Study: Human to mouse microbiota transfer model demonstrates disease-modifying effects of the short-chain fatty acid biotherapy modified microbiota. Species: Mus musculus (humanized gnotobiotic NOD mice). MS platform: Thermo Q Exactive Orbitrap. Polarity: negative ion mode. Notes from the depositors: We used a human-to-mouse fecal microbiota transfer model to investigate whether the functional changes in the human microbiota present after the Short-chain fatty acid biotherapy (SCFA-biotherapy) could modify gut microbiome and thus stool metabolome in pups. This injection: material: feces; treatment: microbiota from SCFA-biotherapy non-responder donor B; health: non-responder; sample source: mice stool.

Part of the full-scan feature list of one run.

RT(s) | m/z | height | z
860 | 98.967 | 7.2e5 | -
860 | 329.103 | 5.1e5 | -
860 | 467.139 | 4.3e5 | -
860 | 96.970 | 1.8e6 | -
860 | 144.067 | 1.3e6 | -
860 | 382.198 | 4.1e5 | -
860 | 237.124 | 3.7e5 | -
860 | 275.054 | 3.1e5 | -
861 | 320.044 | 7.2e5 | -
861 | 428.166 | 5.3e5 | -
861 | 866.270 | 3.9e5 | -
861 | 485.150 | 3.4e5 | -
862 | 274.128 | 8.3e5 | -
862 | 365.107 | 6.0e5 | -
862 | 321.096 | 4.9e5 | -
862 | 342.112 | 4.4e5 | -
862 | 412.091 | 3.6e5 | -
863 | 96.970 | 1.6e6 | -
863 | 289.070 | 8.1e5 | -
863 | 170.046 | 5.3e5 | -
863 | 464.215 | 5.1e5 | -
863 | 391.078 | 4.4e5 | -
863 | 256.082 | 3.2e5 | -
863 | 85.029 | 3.2e5 | -
864 | 231.062 | 5.4e5 | -
864 | 449.130 | 5.3e5 | -
864 | 254.078 | 4.6e5 | -
864 | 314.101 | 4.6e5 | -
864 | 233.078 | 3.5e5 | -
864 | 357.141 | 3.3e5 | -
865 | 253.093 | 7.7e5 | -
865 | 131.046 | 5.9e5 | -
865 | 932.290 | 4.8e5 | 2
866 | 201.124 | 6.7e5 | -
866 | 250.039 | 4.8e5 | -
866 | 85.029 | 3.4e5 | -
867 | 230.067 | 2.0e6 | -
867 | 258.071 | 1.3e6 | -
867 | 246.061 | 8.6e5 | -
867 | 182.057 | 5.1e5 | -
867 | 314.055 | 4.6e5 | -
867 | 237.007 | 4.2e5 | -
867 | 347.145 | 3.9e5 | -
867 | 307.115 | 3.7e5 | -
867 | 171.030 | 3.3e5 | -
867 | 399.151 | 3.3e5 | -
868 | 256.094 | 5.7e5 | -
868 | 197.022 | 3.4e5 | -
868 | 321.131 | 3.2e5 | -
869 | 194.032 | 1.9e6 | 2
869 | 173.045 | 6.9e5 | -
869 | 300.139 | 5.5e5 | -
869 | 267.029 | 3.3e5 | -
869 | 167.035 | 3.3e5 | -
870 | 216.051 | 1.6e6 | 1
870 | 112.051 | 4.4e5 | -
870 | 416.175 | 4.3e5 | -
870 | 470.147 | 4.2e5 | -
870 | 166.023 | 4.0e5 | -
870 | 255.051 | 1.6e6 | -
870 | 217.029 | 1.5e6 | -
870 | 315.071 | 1.1e6 | -
870 | 430.158 | 9.4e5 | -
870 | 404.179 | 6.0e5 | -
870 | 275.076 | 5.6e5 | -
870 | 471.160 | 4.8e5 | -
871 | 249.097 | 2.1e6 | -
871 | 89.024 | 2.0e6 | -
871 | 149.045 | 5.8e5 | -
871 | 261.073 | 5.0e5 | -
871 | 430.101 | 3.5e5 | -
871 | 558.695 | 3.3e5 | -
872 | 205.072 | 1.6e6 | -
872 | 209.104 | 5.7e5 | -
872 | 187.025 | 5.3e5 | -
872 | 395.051 | 4.5e5 | -
872 | 206.067 | 4.3e5 | -
873 | 266.088 | 2.3e6 | -
873 | 300.120 | 1.0e6 | -
873 | 278.088 | 9.7e5 | -
873 | 455.237 | 5.8e5 | 1
873 | 420.133 | 3.2e5 | -
874 | 89.024 | 2.2e6 | -
874 | 244.082 | 1.2e6 | -
874 | 260.077 | 1.0e6 | -
874 | 374.168 | 9.8e5 | -
874 | 123.061 | 5.4e5 | -
874 | 227.138 | 4.0e5 | -
874 | 226.083 | 3.7e5 | -
875 | 121.029 | 1.1e6 | -
875 | 392.118 | 5.2e5 | -
875 | 323.043 | 3.3e5 | -
876 | 311.056 | 1.2e6 | -
876 | 225.061 | 5.9e5 | -
876 | 619.106 | 4.3e5 | -
876 | 205.055 | 3.9e5 | -
876 | 340.151 | 3.5e5 | -
877 | 425.167 | 5.0e5 | -
878 | 164.072 | 2.4e6 | 1
878 | 196.028 | 5.6e5 | -
878 | 448.155 | 4.4e5 | -
878 | 210.040 | 4.0e5 | -
878 | 396.148 | 3.5e5 | -
879 | 314.136 | 2.4e6 | -
879 | 200.056 | 1.7e6 | -
879 | 239.077 | 1.4e6 | -
879 | 285.028 | 1.4e6 | -
879 | 270.061 | 1.0e6 | -
879 | 247.046 | 7.1e5 | -
879 | 259.013 | 6.4e5 | -
879 | 227.056 | 5.9e5 | -
879 | 360.093 | 3.8e5 | -
879 | 383.157 | 3.6e5 | -
879 | 472.165 | 3.5e5 | -
879 | 432.151 | 3.2e5 | -
880 | 206.057 | 1.1e6 | -
880 | 446.178 | 1.1e6 | -
880 | 146.024 | 4.7e5 | -
880 | 87.009 | 4.0e5 | -
880 | 359.119 | 3.9e5 | -
880 | 450.162 | 3.2e5 | -
880 | 156.066 | 3.2e5 | -
880 | 431.118 | 3.1e5 | -
880 | 223.109 | 7.1e5 | -
881 | 202.083 | 1.7e6 | -
881 | 331.126 | 4.5e5 | -
881 | 225.099 | 4.1e5 | -
881 | 501.096 | 3.7e5 | -
881 | 201.088 | 3.7e5 | -
882 | 368.098 | 4.7e5 | -
883 | 187.109 | 2.1e6 | -
883 | 299.041 | 1.8e6 | -
883 | 271.129 | 9.2e5 | -
883 | 259.082 | 4.9e5 | -
883 | 251.041 | 4.5e5 | -
883 | 132.067 | 3.2e5 | -
884 | 312.120 | 4.7e5 | -
884 | 484.166 | 4.1e5 | -
884 | 298.104 | 3.2e5 | -
884 | 215.022 | 3.2e5 | -
885 | 173.057 | 2.4e6 | -
885 | 241.036 | 2.0e6 | 1
885 | 164.064 | 6.2e5 | -
885 | 416.119 | 5.4e5 | -
885 | 447.173 | 5.3e5 | -
885 | 307.067 | 5.0e5 | -
885 | 379.135 | 3.4e5 | -
886 | 88.040 | 3.1e6 | -
886 | 222.992 | 1.3e6 | -
886 | 268.013 | 4.1e5 | -
887 | 300.084 | 1.4e6 | -
887 | 174.077 | 8.0e5 | -
887 | 316.134 | 6.1e5 | -
887 | 316.069 | 5.1e5 | -
888 | 94.980 | 2.5e6 | -
888 | 276.072 | 1.1e6 | -
888 | 408.151 | 8.1e5 | -
888 | 153.055 | 7.2e5 | -
888 | 291.072 | 5.4e5 | -
888 | 319.066 | 5.4e5 | -
888 | 610.094 | 4.8e5 | -
888 | 260.089 | 4.5e5 | -
888 | 186.026 | 4.4e5 | -
888 | 204.088 | 4.2e5 | -
888 | 92.047 | 3.3e5 | -
889 | 265.083 | 2.1e6 | -
889 | 419.131 | 1.8e6 | -
889 | 326.109 | 1.4e6 | -
889 | 329.087 | 5.9e5 | -
889 | 411.162 | 5.6e5 | -
889 | 271.057 | 5.6e5 | -
889 | 272.125 | 5.3e5 | -
889 | 155.035 | 3.6e5 | -
889 | 232.046 | 2.3e6 | -
889 | 147.043 | 1.1e6 | -
889 | 213.017 | 5.2e5 | -
889 | 331.046 | 4.3e5 | -
889 | 346.112 | 3.8e5 | -
889 | 337.061 | 3.3e5 | -
889 | 137.024 | 3.1e5 | -
890 | 234.062 | 2.5e6 | 1
890 | 148.050 | 2.2e6 | -
890 | 89.024 | 1.6e6 | -
890 | 335.146 | 1.5e6 | -
890 | 146.030 | 1.2e6 | -
890 | 301.053 | 1.1e6 | -
890 | 415.178 | 8.1e5 | -
890 | 526.101 | 6.4e5 | -
890 | 279.018 | 6.1e5 | -
890 | 371.120 | 3.8e5 | -
890 | 209.045 | 3.8e5 | -
890 | 317.135 | 3.3e5 | -
890 | 337.078 | 3.2e5 | -
891 | 146.034 | 2.1e6 | -
891 | 300.049 | 1.5e6 | -
891 | 241.002 | 9.8e5 | -
891 | 348.091 | 7.4e5 | -
891 | 257.125 | 6.5e5 | -
891 | 451.159 | 3.7e5 | -
891 | 293.033 | 3.5e5 | -
